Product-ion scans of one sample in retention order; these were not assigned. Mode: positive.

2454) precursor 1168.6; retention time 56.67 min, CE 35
   mass/charge      rel. int.
-----------------------------
        1151.7              5
        1150.7              6
        1149.9              7
        1140.6            100
        1124.7              6
        1069.7             37
        1069.0              8
        1041.6              4
        1025.7              4
         798.5              3
         669.4             13

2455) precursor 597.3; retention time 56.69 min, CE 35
   mass/charge      rel. int.
-----------------------------
         597.0              6
         587.9              5
         580.1             26
         579.0            100
         578.1             10
         577.1             20
         568.5              4
         567.4             59
         561.8              5
         561.0             27
         558.8              9
         555.8              5
         554.3             99
         553.0             10
         552.1              5
         551.0             10
         543.1              6
         539.1              8
         537.8             11
         537.2             14
         535.2              8
         526.4             12
         504.0              6
         503.0             10
         501.0              5
         496.4              4
         484.2             11
         483.0             22
         469.0              5
         461.1              4
         441.1              6
         369.4              9
         368.3             15
         343.3             40
         339.3              8
         229.2              7

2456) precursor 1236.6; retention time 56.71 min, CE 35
   mass/charge      rel. int.
-----------------------------
        1219.7             15
        1218.5             46
        1217.7             34
        1214.1             17
        1213.3              7
        1208.7             10
        1204.4              7
        1202.4             13
        1200.7              6
        1192.3             20
        1190.4             12
        1171.7              9
        1145.8              7
        1090.6            100
        1072.6             19
        1071.9              6
        1062.4             11
        1044.6              7
        1006.6             41
         991.5             56
         973.3             12
         955.6              7
         949.0              8
         897.2              8
         892.7             11
         875.9              6
         873.8              7
         860.5             18
         765.3             19
         761.4             34
         747.4             25
         648.2             24
         636.4             15
         619.1              6
         601.4             11
         583.1              7

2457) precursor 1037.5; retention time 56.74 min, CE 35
   mass/charge      rel. int.
-----------------------------
        1020.7             87
        1019.8             69
        1019.0            100
        1017.1             23
        1016.0             13
        1006.4             12
        1002.5             13
        1001.1             37
         998.8             14
         993.0             12
         991.8             11
         990.7             12
         965.6             11
         961.8             10
         940.8             17
         940.2             12
         922.9             33
         915.3             15
         909.7             25
         905.1             11
         901.2             31
         891.6             48
         891.0             10
         874.4             24
         873.4             15
         863.3             13
         810.4             28
         809.6             18
         728.5             42
         716.3             12
         711.3             30
         699.4             35
         664.3             13
         571.3             28
         467.3             12
         440.9             11

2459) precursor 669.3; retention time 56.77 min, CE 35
   mass/charge      rel. int.
-----------------------------
         652.4             25
         651.5             25
         650.7             20
         649.0              5
         641.4             14
         639.4             10
         635.3              5
         634.2              7
         633.0              8
         627.4              7
         625.4              7
         624.4              8
         623.6              3
         622.6              4
         610.3              6
         609.5              4
         607.3              4
         597.4            100
         581.3              4
         575.0              6
         571.4             21
         555.4              5
         554.5             16
         553.5              5
         538.4              3
         533.1              4
         530.3              4
         478.4              4
         466.3             23
         458.3              5
         457.4              3
         343.3             28
         327.2             13
         326.3              4

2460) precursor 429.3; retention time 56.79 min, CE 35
   mass/charge      rel. int.
-----------------------------
         412.9              4
         412.1             14
         411.1            100
         410.2             25
         409.2             14
         401.1             11
         399.4              4
         394.1              5
         393.3             11
         392.5              4
         387.9              5
         387.0              3
         386.0              4
         385.1             11
         384.1              4
         382.9              4
         371.1              4
         370.2              3
         358.5              4
         357.9              4
         356.8              4
         341.1             65
         336.1              3
         335.1             10
         327.8              3
         327.1             33
         316.9              4

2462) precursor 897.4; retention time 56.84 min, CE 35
   mass/charge      rel. int.
-----------------------------
         880.5              4
         879.4             12
         878.6             12
         877.3              6
         876.3              3
         869.5             34
         861.4              3
         860.7              5
         858.5              3
         837.3              3
         798.4            100
         797.7             10
         783.0              8
         669.4             36

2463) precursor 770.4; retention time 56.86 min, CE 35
   mass/charge      rel. int.
-----------------------------
         753.4              3
         752.2             12
         751.3              5
         669.4            100

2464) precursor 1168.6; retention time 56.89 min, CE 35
   mass/charge      rel. int.
-----------------------------
        1151.7              5
        1150.5              5
        1149.8              5
        1140.6            100
        1132.0              4
        1124.6              4
        1069.7             42
        1068.8              6
        1051.4              4
         669.3             13

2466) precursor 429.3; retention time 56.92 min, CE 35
   mass/charge      rel. int.
-----------------------------
         429.1              7
         412.7              5
         411.3            100
         410.4             62
         409.0             15
         402.2              3
         401.3              6
         393.1             11
         389.0              3
         388.0              5
         385.2             14
         384.3              5
         383.1              6
         382.2              4
         375.0              4
         372.0              4
         371.1              6
         370.0              3
         367.2              5
         358.5              7
         357.9              4
         356.8              4
         341.1             59
         334.9             15
         328.1              6
         327.2             33
         326.6              5
         315.0              4
         297.1              4
         257.4              3

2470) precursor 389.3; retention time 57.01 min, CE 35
   mass/charge      rel. int.
-----------------------------
         372.1              5
         371.1            100
         369.0              4
         361.0              3
         353.2             66
         348.0              3
         345.1              3
         335.2             21
         317.2              5
         295.1              3
         271.1             11

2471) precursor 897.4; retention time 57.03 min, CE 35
   mass/charge      rel. int.
-----------------------------
         880.5              4
         879.2             15
         876.8              3
         869.4             40
         860.9              5
         798.4            100
         669.4             33

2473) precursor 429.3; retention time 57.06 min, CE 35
   mass/charge      rel. int.
-----------------------------
         429.0              5
         412.1             13
         411.0            100
         410.1              9
         409.0              9
         401.1              4
         393.0             14
         391.1              5
         387.4              5
         386.1              5
         385.0             15
         382.7              4
         375.0              4
         369.2              4
         358.1              4
         357.1              5
         341.1             59
         335.2             11
         334.5              3
         328.2              9
         327.1             18
         315.0              8
         300.3              3

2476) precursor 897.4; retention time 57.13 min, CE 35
   mass/charge      rel. int.
-----------------------------
         880.5              4
         879.4              9
         878.5              6
         869.5             33
         861.2              7
         838.0              3
         798.4            100
         783.1              4
         669.4             31

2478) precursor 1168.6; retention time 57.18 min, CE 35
   mass/charge      rel. int.
-----------------------------
        1150.6              9
        1149.7              3
        1140.6            100
        1124.7              5
        1122.4              3
        1096.6              3
        1069.5             40
        1068.8              6
        1053.7              3
        1051.5              4
        1041.6              3
        1025.7              4
         798.4              4
         669.4             14

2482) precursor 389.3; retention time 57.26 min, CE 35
   mass/charge      rel. int.
-----------------------------
         388.9              9
         372.1              8
         371.2            100
         370.5             28
         369.1              5
         361.2              6
         353.2             79
         348.0              6
         346.1              4
         345.1              8
         335.2             25
         317.2              9
         295.2              6
         271.2              8
         261.1              4

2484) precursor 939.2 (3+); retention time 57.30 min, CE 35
   mass/charge      rel. int.
-----------------------------
        1463.8             29
        1452.9             34
        1451.8             80
        1364.6             33
        1353.9             43
        1352.8             40
        1347.8             30
        1335.8             34
        1286.8             41
        1281.6             56
        1237.7             76
        1236.7            100
        1218.8             29
        1170.9             51
        1169.7             26
        1168.7             93
        1135.4             30
        1125.4             31
        1091.2             81
        1074.4             88
        1069.6             61
        1006.5             36
         922.1             25
         921.2             54
         918.9             28
         897.1             33
         893.5             52
         824.9             38
         765.5             49
         677.1             44
         670.4             28
         669.3             87
         641.5             43
         636.3             33
         585.0             68
         526.4             28

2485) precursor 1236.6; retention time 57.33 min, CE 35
   mass/charge      rel. int.
-----------------------------
        1219.7             22
        1218.5             53
        1217.4             17
        1214.3              8
        1208.6              7
        1200.6             15
        1199.7             16
        1195.8              8
        1192.5             31
        1190.4             10
        1187.9              7
        1181.9              7
        1171.9             10
        1145.7             12
        1095.5             12
        1090.6            100
        1072.5             12
        1062.3              8
        1046.5              8
        1006.5             34
         991.5             84
         973.6             24
         963.4              8
         937.7             10
         892.7             22
         862.9              7
         860.6             25
         765.4             14
         761.4             24
         747.3             16
         729.5              9
         648.2             12
         636.4             18
         472.4              9
         402.8              8
         391.3              7

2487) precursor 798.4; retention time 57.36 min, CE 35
   mass/charge      rel. int.
-----------------------------
         781.4             11
         780.4             11
         770.5             23
         669.3            100
         597.5              3
         343.3              3

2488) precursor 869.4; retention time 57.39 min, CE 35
   mass/charge      rel. int.
-----------------------------
         852.7              6
         851.7              6
         850.9             14
         850.1              3
         839.6             17
         839.0              4
         833.0              7
         831.0              3
         822.6              4
         798.5            100
         755.0              7
         733.0              4
         723.4             15
         693.3              5
         669.3             43
         343.3              3

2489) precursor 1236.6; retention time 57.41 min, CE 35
   mass/charge      rel. int.
-----------------------------
        1222.6              8
        1219.6             10
        1218.7             39
        1217.7             15
        1206.3              6
        1205.6              7
        1201.7              7
        1200.7              8
        1192.7             15
        1190.2              8
        1189.1              6
        1145.5             10
        1122.0              6
        1108.5             15
        1106.0              5
        1100.7              6
        1090.5            100
        1081.7              5
        1072.4             19
        1054.2              6
        1045.7             12
        1006.5             21
         991.5             51
         973.6              9
         943.1              7
         892.5             15
         874.3              7
         860.5             19
         765.2             11
         761.3             17
         747.3             21
         648.3             17
         636.4             12
         601.3              8
         502.2              8
         403.0              6

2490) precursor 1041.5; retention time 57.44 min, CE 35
   mass/charge      rel. int.
-----------------------------
        1024.7              7
        1023.5             23
        1022.5              9
        1011.5            100
        1005.3              7
         998.5             28
         997.4             14
         994.9              3
         980.5             20
         954.6             13
         953.8              5
         951.3              3
         928.6             11
         927.3              5
         926.7              5
         824.4              8
         812.6              4
         807.3              5
         798.4              8
         777.1              3
         695.4             37
         669.3             43
         665.4             22
         652.5              3
         466.2              3

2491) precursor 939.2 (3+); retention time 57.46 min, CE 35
   mass/charge      rel. int.
-----------------------------
        1534.8             23
        1463.7             40
        1452.8             45
        1451.7             54
        1364.6             46
        1353.7             26
        1352.7             68
        1347.8             33
        1335.8             38
        1286.0             33
        1282.7             23
        1281.6             45
        1237.6             65
        1236.8             70
        1236.1             66
        1218.5             23
        1170.7             23
        1169.7             28
        1168.6            100
        1135.5             28
        1090.8             38
        1074.5             78
        1069.6             48
        1006.6             33
         920.8             59
         903.2             32
         894.5             27
         893.5             34
         824.4             31
         765.4             45
         676.9             35
         669.3             62
         641.5             34
         636.4             23
         585.0             39
         526.3             28

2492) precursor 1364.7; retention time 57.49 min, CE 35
   mass/charge      rel. int.
-----------------------------
        1347.7            100
        1346.9             89
        1346.1             21
        1329.6             12
        1328.6              7
        1300.7              8
        1299.6              9
        1219.7              4
        1218.7             13
        1201.7              4
        1200.6              9
        1119.4              5
        1101.5              5
         761.5              3
         747.2              3
         636.5              5

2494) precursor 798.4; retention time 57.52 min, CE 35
   mass/charge      rel. int.
-----------------------------
         781.4             11
         780.4              9
         779.7              3
         770.4             26
         753.4              4
         669.4            100
         651.4              3
         343.2              4

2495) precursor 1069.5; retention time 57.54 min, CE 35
   mass/charge      rel. int.
-----------------------------
        1052.7             11
        1051.6             53
        1050.9              4
        1041.6            100
        1034.4              3
        1025.5             70
        1023.6              5
         998.6             15
         997.5             17
         980.6              5
         954.6              5
         798.5              6
         669.3             26

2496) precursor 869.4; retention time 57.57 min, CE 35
   mass/charge      rel. int.
-----------------------------
         852.5              5
         851.7              7
         850.7             11
         849.0              3
         839.6             22
         833.0              4
         798.4            100
         797.8              7
         754.9              6
         723.5             15
         693.5              6
         669.5             41

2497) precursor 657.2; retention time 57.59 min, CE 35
   mass/charge      rel. int.
-----------------------------
         647.7             11
         639.2            100
         638.3             48
         637.1             17
         628.5              6
         622.2              5
         621.0             32
         619.5              4
         613.3             10
         612.5             15
         599.6              6
         598.9              6
         598.2              8
         597.3              6
         596.2              6
         595.1              5
         594.1              6
         593.1              9
         584.5              7
         571.5              9
         567.4              5
         563.1             11
         543.3             10
         542.6             18
         541.2              5
         539.0              6
         527.1              5
         521.0             11
         493.4              5
         445.2              5
         379.2              5
         366.1             88
         292.1             13
         274.1             14
         267.4              5
         204.0             32

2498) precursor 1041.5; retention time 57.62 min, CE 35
   mass/charge      rel. int.
-----------------------------
        1024.7             17
        1023.6             29
        1022.6             10
        1011.7            100
        1011.1             28
        1005.7              4
         998.7             30
         997.6             17
         996.8              3
         993.7              5
         982.6              3
         981.6              6
         980.5             21
         979.1              4
         970.6              5
         954.5             14
         953.4              4
         928.6             13
         927.0              4
         897.2              3
         824.5              6
         798.5             14
         695.3             43
         669.5             52
         665.4             26
         582.2              3
         571.1              4
         466.4              4

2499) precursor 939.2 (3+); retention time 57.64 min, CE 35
   mass/charge      rel. int.
-----------------------------
        1535.0             23
        1452.9             28
        1451.9             64
        1364.7             29
        1353.8             30
        1352.6             48
        1336.0             32
        1286.0             24
        1282.8             32
        1281.7             49
        1237.5             60
        1236.5            100
        1170.8             55
        1169.6             31
        1168.6             66
        1135.6             28
        1125.5             26
        1091.5             34
        1090.7             51
        1074.8             43
        1074.0             34
        1069.6             47
        1006.5             35
         897.5             23
         894.6             22
         893.4             53
         824.9             21
         798.5             25
         765.5             42
         676.8             26
         669.3             46
         641.3             27
         618.6             20
         585.0             44
         535.5             29
         526.5             26

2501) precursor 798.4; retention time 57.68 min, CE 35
   mass/charge      rel. int.
-----------------------------
         781.4             11
         780.4             11
         770.4             28
         669.3            100
         343.2              4

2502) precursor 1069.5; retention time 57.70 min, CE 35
   mass/charge      rel. int.
-----------------------------
        1052.6             16
        1051.5             59
        1041.6            100
        1039.4              4
        1025.6             56
        1025.0             14
        1023.6              6
         998.7             11
         997.6             17
         980.5              8
         954.6              4
         798.4              6
         669.5             34

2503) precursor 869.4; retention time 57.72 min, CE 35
   mass/charge      rel. int.
-----------------------------
         852.4              9
         851.3             11
         850.5              5
         839.4             24
         798.5            100
         723.6             14
         693.6              7
         669.3             42

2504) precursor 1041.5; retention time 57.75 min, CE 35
   mass/charge      rel. int.
-----------------------------
        1024.6             13
        1023.6             19
        1022.6             10
        1011.5            100
        1005.1              4
         998.6             26
         997.5             16
         994.4              3
         980.5             22
         970.6              6
         967.4              4
         954.6             12
         953.5              3
         928.5              9
         824.5              6
         798.4              8
         794.5              4
         695.5             31
         669.3             39
         665.4             21
         597.5              4
         582.4              3
         572.4              4
         369.2              3
         343.2              3
         327.2              3

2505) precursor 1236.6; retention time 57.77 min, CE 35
   mass/charge      rel. int.
-----------------------------
        1219.5             10
        1218.4             53
        1208.5              6
        1200.6              6
        1199.8              5
        1192.6             21
        1190.5              6
        1171.5              9
        1145.9              7
        1108.6             11
        1090.6            100
        1073.8              6
        1072.6             15
        1062.4              9
        1006.6             27
         991.5             63
         973.2             11
         955.6              6
         947.3              5
         946.3              8
         915.4              6
         893.6              7
         892.4             24
         860.6             27
         859.9              5
         765.5             12
         761.4             29
         747.4             26
         744.3              6
         743.2              6
         719.9              6
         648.5             19
         636.2             10
         601.2              7
         583.4              6
         502.1              6

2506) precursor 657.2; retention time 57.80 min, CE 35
   mass/charge      rel. int.
-----------------------------
         656.9              5
         648.8             10
         647.5              6
         640.3              6
         639.4             74
         638.5             98
         637.2             15
         636.4              7
         635.6              5
         634.6              9
         628.9              8
         621.4             18
         620.6             25
         618.5              6
         613.5             14
         612.4             11
         611.3              8
         597.3              8
         596.4              5
         595.4              7
         592.1              6
         589.5              6
         584.9              5
         563.1             11
         560.9              5
         555.4              7
         543.2              9
         533.2              5
         521.3              7
         520.3              7
         441.9              9
         381.1              6
         366.1            100
         292.0             20
         274.2             20
         204.0             41

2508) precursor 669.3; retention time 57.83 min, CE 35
   mass/charge      rel. int.
-----------------------------
         652.3             29
         651.4             15
         650.6              9
         641.4             14
         639.5              9
         635.3              7
         634.4              7
         633.4              3
         627.3              6
         625.3              5
         624.3              8
         610.4              4
         609.4              3
         607.4              3
         597.4            100
         581.5              3
         571.3             17
         554.4             12
         553.4              4
         530.4              3
         466.3             18
         458.3              4
         457.3              4
         394.2              3
         343.2             29
         327.2             14
         326.2              4
         315.2              4

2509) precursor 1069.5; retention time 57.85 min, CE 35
   mass/charge      rel. int.
-----------------------------
        1052.6             10
        1051.6             51
        1051.0             14
        1041.6            100
        1025.6             56
        1025.0             14
        1023.6              6
         998.6             13
         997.6             17
         980.6              9
         954.5              6
         940.5              3
         798.5              4
         780.4              3
         669.4             32

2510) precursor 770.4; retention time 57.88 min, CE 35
   mass/charge      rel. int.
-----------------------------
         753.3              4
         752.3              3
         669.4            100

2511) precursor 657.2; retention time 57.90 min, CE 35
   mass/charge      rel. int.
-----------------------------
         647.2             14
         640.3             15
         639.3             83
         638.4            100
         637.2              8
         628.6              7
         627.9              8
         626.7              9
         621.2             29
         620.3             19
         619.3              7
         614.0              7
         613.2             17
         612.4             14
         611.7             10
         610.6             16
         597.4              7
         596.5             12
         594.5              9
         593.7              7
         572.3              6
         571.4              6
         561.5              6
         560.2              6
         555.5              7
         543.2             18
         533.2              6
         527.8              9
         453.6              9
         444.8             10
         427.2              6
         366.1             85
         327.1             13
         292.1             11
         274.2             10
         203.9             28

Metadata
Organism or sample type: Homo sapiens
Instrument: Thermo LTQ XL
Preparation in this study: Sweat pooled, frozen, lyophilized; SDS-PAGE in 2 gels (175 ug peptides or 2 ug protein), slices excised, in-gel digested, reversed-phase nanoLC-MS/MS (Easy-Spray PepMap) on LTQ XL.
Method: gel loaded with 175ug_Peptide
Treatment: exercise on treadmill
Fraction: gel slice 6
Material: sweat
Sample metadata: chromatography: Reversed phase; Easy-Spray PepMap 50µm x 150µm, 100Å, 2µm
Study: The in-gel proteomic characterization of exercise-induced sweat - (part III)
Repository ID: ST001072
